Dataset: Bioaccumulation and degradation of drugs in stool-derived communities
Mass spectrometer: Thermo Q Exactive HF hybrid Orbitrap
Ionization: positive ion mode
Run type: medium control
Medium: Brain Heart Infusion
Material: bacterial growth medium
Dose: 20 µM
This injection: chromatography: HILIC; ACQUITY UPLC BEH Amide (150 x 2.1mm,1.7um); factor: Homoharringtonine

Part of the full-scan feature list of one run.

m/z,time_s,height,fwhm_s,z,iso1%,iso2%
253.130,176,3.7e6,3,1,12,-
303.203,176,3.3e6,4,1,11,-
136.590,176,2.8e6,2,-,-,-
262.104,176,2.1e6,2,-,-,-
646.324,176,1.4e6,2,-,-,-
313.175,176,1.3e6,2,2,25,-
381.711,176,1.1e6,2,-,-,-
361.208,176,9.6e5,2,-,-,-
435.172,176,7.7e5,2,-,-,-
436.241,176,7.6e5,2,-,-,-
389.167,176,6.3e5,3,-,-,-
322.180,176,6.2e5,2,-,-,-
277.656,176,6.0e5,2,-,-,-
187.071,176,5.8e5,3,-,-,-
666.997,176,5.7e5,2,-,-,-
556.299,176,5.3e5,2,2,82,-
324.167,176,4.4e5,2,-,-,-
265.195,176,3.9e5,3,-,-,-
445.277,176,3.8e5,3,-,-,-
476.199,176,3.1e6,2,1,22,-
285.204,176,2.5e6,2,-,-,-
695.673,176,1.2e6,3,3,87,-
440.238,176,6.8e5,2,-,-,-
400.719,176,6.4e5,2,-,-,-
380.203,176,6.4e5,2,-,-,-
152.057,176,5.6e5,2,-,-,-
157.074,177,3.9e6,2,-,-,-
234.108,177,3.3e6,4,-,-,-
446.261,177,3.2e6,2,1,24,-
364.066,177,2.9e6,2,-,-,-
361.220,177,1.4e6,2,-,-,-
589.310,177,1.3e6,2,2,52,-
261.119,177,1.3e6,2,-,-,-
95.061,177,1.3e6,2,-,-,-
193.082,177,1.2e6,2,-,-,-
83.061,177,1.0e6,2,-,-,-
404.250,177,9.5e5,3,-,-,-
93.045,177,9.1e5,2,-,-,-
408.234,177,8.9e5,5,-,-,-
432.245,177,8.3e5,8,-,-,-
251.192,177,7.2e5,3,-,-,-
272.190,177,7.1e5,2,-,-,-
195.123,177,5.5e5,2,-,-,-
395.204,177,4.6e5,2,-,-,-
111.056,177,4.2e5,2,-,-,-
476.271,177,4.1e5,4,-,-,-
130.097,177,3.5e6,2,-,-,-
257.197,177,2.0e6,2,-,-,-
260.172,177,1.8e6,2,-,-,-
675.284,177,1.4e6,2,-,-,-
400.231,177,1.3e6,2,-,-,-
252.134,177,1.3e6,2,-,-,-
414.246,177,1.2e6,3,-,-,-
181.157,177,1.0e6,2,-,-,-
265.239,177,8.9e5,4,-,-,-
290.207,177,7.1e5,4,-,-,-
144.102,177,3.8e5,2,-,-,-
232.166,177,3.7e5,2,-,-,-
158.092,177,3.4e6,2,-,-,-
457.277,177,2.4e6,2,1,27,-
336.140,177,1.5e6,2,-,-,-
675.331,177,1.5e6,2,-,-,-
582.302,177,1.4e6,2,2,47,-
315.203,177,1.4e6,3,-,-,-
112.087,177,1.0e6,3,-,-,-
241.130,177,7.3e5,3,-,-,-
517.274,177,6.9e5,4,-,-,-
371.663,177,5.9e5,3,-,-,-
323.210,177,5.4e5,2,-,-,-
329.194,177,4.8e5,5,-,-,-
174.135,178,1.2e6,2,-,-,-
275.179,178,9.8e5,2,-,-,-
388.231,178,7.6e5,5,-,-,-
315.713,178,6.1e5,3,-,-,-
114.103,178,5.1e5,2,-,-,-
197.101,178,5.0e5,2,-,-,-
263.087,178,2.1e6,3,-,-,-
577.247,178,2.1e6,2,-,-,-
293.218,178,1.6e6,2,-,-,-
101.108,178,1.4e6,2,-,-,-
92.131,178,1.1e6,2,-,-,-
131.083,178,9.2e5,2,-,-,-
102.092,178,8.2e5,3,-,-,-
322.708,178,7.3e5,3,-,-,-
258.187,178,7.0e5,3,-,-,-
335.156,178,6.1e5,3,-,-,-
113.071,178,3.9e5,5,-,-,-
572.340,178,3.8e5,3,-,-,-
85.085,178,3.1e6,2,-,-,-
490.215,178,3.0e6,2,1,25,-
317.193,178,2.3e6,2,-,-,-
372.224,178,2.2e6,3,-,-,-
138.137,178,2.0e6,2,-,-,-
70.066,178,1.5e6,5,-,-,-
360.224,178,1.5e6,5,-,-,-
313.187,178,1.1e6,3,-,-,-
112.076,178,1.0e6,2,-,-,-
411.217,178,9.5e5,2,-,-,-
438.736,178,9.4e5,2,-,-,-
191.066,178,8.8e5,2,-,-,-
